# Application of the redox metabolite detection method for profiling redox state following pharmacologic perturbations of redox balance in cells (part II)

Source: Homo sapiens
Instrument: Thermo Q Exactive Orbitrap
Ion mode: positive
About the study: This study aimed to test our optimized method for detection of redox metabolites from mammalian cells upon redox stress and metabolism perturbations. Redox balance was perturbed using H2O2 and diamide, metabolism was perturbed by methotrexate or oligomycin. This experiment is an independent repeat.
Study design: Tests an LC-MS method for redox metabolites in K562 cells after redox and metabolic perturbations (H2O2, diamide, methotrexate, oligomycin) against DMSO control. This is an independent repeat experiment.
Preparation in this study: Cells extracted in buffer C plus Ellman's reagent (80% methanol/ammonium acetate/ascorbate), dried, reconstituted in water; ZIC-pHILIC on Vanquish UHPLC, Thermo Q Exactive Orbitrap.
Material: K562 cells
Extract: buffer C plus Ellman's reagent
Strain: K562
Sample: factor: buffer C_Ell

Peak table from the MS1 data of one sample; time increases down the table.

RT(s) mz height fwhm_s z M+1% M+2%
318 630.048 8.8e5 38 1 32 17
318 301.048 8.1e5 34 - - -
318 170.096 4.4e5 123 - - -
318 271.038 4.4e5 34 - - -
318 136.076 3.3e5 17 - - -
318 852.887 3.2e5 21 1 30 28
318 126.066 2.3e5 17 - - -
318 391.284 1.9e5 28 - - -
318 132.094 1.9e5 17 - - -
318 298.114 1.9e5 19 - - -
318 236.149 1.8e5 17 - - -
318 237.196 1.7e5 214 - - -
318 151.096 1.6e5 138 - - -
318 814.686 1.5e5 40 - - -
318 188.091 1.4e5 34 - - -
318 512.206 1.3e5 13 - - -
318 815.633 1.3e5 38 - - -
318 808.582 1.2e5 17 - - -
318 707.539 1.2e5 51 - - -
318 252.997 1.2e5 60 - - -
318 217.118 1.1e5 19 - - -
318 251.185 1.1e5 45 - - -
318 183.113 1.0e5 9 - - -
318 163.086 9.9e4 17 - - -
318 773.622 9.5e4 15 - - -
318 358.197 9.4e4 19 - - -
318 208.063 8.9e4 26 - - -
318 446.347 7.5e4 9 - - -
318 500.042 7.5e4 15 - - -
318 806.568 7.4e4 9 - - -
318 261.242 7.3e4 9 - - -
318 611.183 7.1e4 13 - - -
318 265.179 6.8e4 15 - - -
318 121.039 6.3e4 13 - - -
318 157.170 6.3e4 11 - - -
318 84.619 5.0e4 9 - - -
320 132.106 9.3e5 11 - - -
320 202.180 9.1e5 229 1 10 -
320 203.102 6.7e5 21 - - -
320 245.149 4.7e5 19 - - -
320 129.066 4.1e5 13 - - -
320 258.108 3.8e5 17 - - -
320 132.142 3.7e5 9 - - -
320 734.567 3.5e5 73 - - -
320 132.061 3.4e5 11 - - -
320 782.960 3.1e5 28 1 49 -
320 228.195 3.1e5 105 - - -
320 386.988 3.1e5 23 - - -
320 187.108 3.0e5 15 - - -
320 158.154 3.0e5 227 - - -
320 186.076 2.6e5 19 - - -
320 332.330 2.5e5 120 1 25 -
320 217.097 2.5e5 17 - - -
320 560.045 2.5e5 15 - - -
320 194.117 2.4e5 227 - - -
320 720.588 2.3e5 49 - - -
320 718.572 2.2e5 47 - - -
320 244.190 2.2e5 92 - - -
320 132.084 2.1e5 11 - - -
320 146.060 2.1e5 15 - - -
320 279.158 2.0e5 155 - - -
320 231.074 1.9e5 15 - - -
320 138.116 1.8e5 15 - - -
320 469.436 1.7e5 9 - - -
320 532.384 1.6e5 94 - - -
320 323.030 1.5e5 21 - - -
320 198.128 1.5e5 41 - - -
320 227.175 1.5e5 36 - - -
320 242.113 1.4e5 26 - - -
320 120.044 1.4e5 15 - - -
320 360.362 1.3e5 58 - - -
320 444.331 1.2e5 17 - - -
320 517.421 1.1e5 9 - - -
320 125.036 1.1e5 53 - - -
320 174.128 1.1e5 23 - - -
320 205.086 9.6e4 30 - - -
320 560.470 9.5e4 23 - - -
320 150.055 9.2e4 9 - - -
320 173.128 8.4e4 9 - - -
320 84.620 6.5e4 9 - - -
320 282.221 5.5e4 21 - - -
322 370.233 1.0e6 19 1 22 -
322 92.110 6.2e5 15 - - -
322 111.055 5.5e5 15 - - -
322 86.099 4.6e5 11 - - -
322 86.099 4.6e5 13 - - -
322 144.982 3.8e5 151 - - -
322 226.180 2.7e5 140 - - -
322 313.143 2.1e5 88 - - -
322 114.055 2.0e5 36 - - -
322 805.944 1.8e5 28 - - -
322 204.044 1.5e5 17 - - -
322 174.112 1.4e5 19 - - -
322 212.091 1.3e5 28 - - -
322 839.912 1.3e5 26 - - -
322 514.312 1.3e5 15 - - -
322 772.969 1.2e5 17 - - -
322 138.122 1.2e5 13 - - -
322 86.118 1.2e5 13 - - -
322 554.335 1.1e5 15 - - -
322 234.185 9.7e4 41 - - -
322 174.055 9.6e4 13 - - -
322 400.243 9.2e4 34 - - -
322 198.112 8.0e4 26 - - -
322 250.188 7.4e4 15 - - -
322 100.076 6.5e4 9 - - -
322 91.054 5.6e4 9 - - -
324 221.092 6.6e5 17 1 10 -
324 133.099 6.2e5 15 - - -
324 425.300 2.8e5 19 - - -
324 239.148 2.4e5 175 - - -
324 163.133 2.1e5 140 - - -
324 243.170 1.9e5 15 - - -
324 735.571 1.5e5 41 - - -
324 86.075 1.3e5 13 - - -
324 144.138 9.5e4 15 - - -
324 228.123 9.1e4 13 - - -
324 167.154 7.8e4 15 - - -
324 151.111 7.5e4 17 - - -
324 812.614 7.0e4 9 - - -
326 804.942 4.6e5 39 - - -
326 195.122 3.7e5 233 - - -
326 227.139 2.8e5 51 - - -
326 689.214 1.6e5 26 - - -
326 620.435 1.2e5 112 - - -
326 227.102 1.2e5 41 - - -
326 444.270 1.2e5 19 - - -
326 159.117 1.0e5 43 - - -
326 235.080 9.6e4 23 - - -
326 294.054 9.0e4 24 - - -
326 806.940 8.6e4 17 - - -
326 169.133 8.0e4 11 - - -
326 166.053 7.9e4 15 - - -
326 176.066 6.3e4 11 - - -
326 646.021 4.7e4 9 - - -
329 85.028 2.5e5 9 - - -
329 744.554 1.0e5 17 - - -
329 212.212 7.8e4 9 - - -
329 842.659 6.9e4 9 - - -
331 113.107 2.0e5 81 - - -
331 121.072 2.0e5 11 - - -
331 320.133 1.3e5 21 - - -
331 436.341 8.9e4 21 - - -
333 155.081 6.7e5 15 1 8 -
333 76.076 2.9e5 15 - - -
333 428.275 2.1e5 53 - - -
333 204.087 1.8e5 19 - - -
333 442.036 1.5e5 15 - - -
333 227.086 1.2e5 15 - - -
333 374.062 1.0e5 19 - - -
333 474.378 1.0e5 11 - - -
333 350.326 7.7e4 9 - - -
333 164.070 7.2e4 9 - - -
333 219.195 6.9e4 11 - - -
333 267.091 6.8e4 13 - - -
333 149.117 6.0e4 11 - - -
333 156.065 4.9e4 9 - - -
335 205.120 4.1e5 11 - - -
335 204.107 2.3e5 15 - - -
335 204.202 1.6e5 17 - - -
335 358.233 1.3e5 21 - - -
335 189.087 1.2e5 28 - - -
335 344.167 1.2e5 30 - - -
335 330.008 1.0e5 79 - - -
335 438.378 8.6e4 17 - - -
335 538.163 6.1e4 11 - - -
337 284.196 8.2e5 53 1 18 -
337 339.263 7.4e5 24 1 21 -
337 266.088 6.4e5 17 - - -
337 202.119 4.3e5 17 - - -
337 228.097 3.8e5 41 - - -
337 431.383 2.2e5 53 - - -
337 177.058 1.6e5 24 - - -
337 184.181 1.5e5 51 - - -
337 100.112 1.3e5 47 - - -
337 560.470 1.3e5 15 - - -
337 235.169 1.1e5 49 - - -
337 84.044 1.1e5 17 - - -
337 383.399 1.1e5 13 - - -
337 300.201 1.0e5 47 - - -
337 440.267 9.6e4 26 - - -
337 482.404 9.3e4 13 - - -
337 128.045 8.5e4 9 - - -
337 185.165 7.5e4 17 - - -
337 324.216 6.0e4 9 - - -
339 130.086 7.6e5 6 - - -
339 145.049 3.8e5 17 - - -
339 408.970 2.7e5 34 - - -
339 231.097 2.4e5 37 - - -
339 339.344 1.8e5 108 - - -
339 399.249 1.3e5 56 - - -
339 576.409 1.3e5 110 - - -
339 808.581 1.2e5 45 - - -
339 139.050 9.6e4 53 - - -
339 464.372 9.3e4 28 - - -
339 168.011 9.0e4 19 - - -
339 664.460 7.6e4 13 - - -
339 90.091 7.5e4 30 - - -
339 203.183 7.4e4 19 - - -
339 172.133 6.9e4 9 - - -
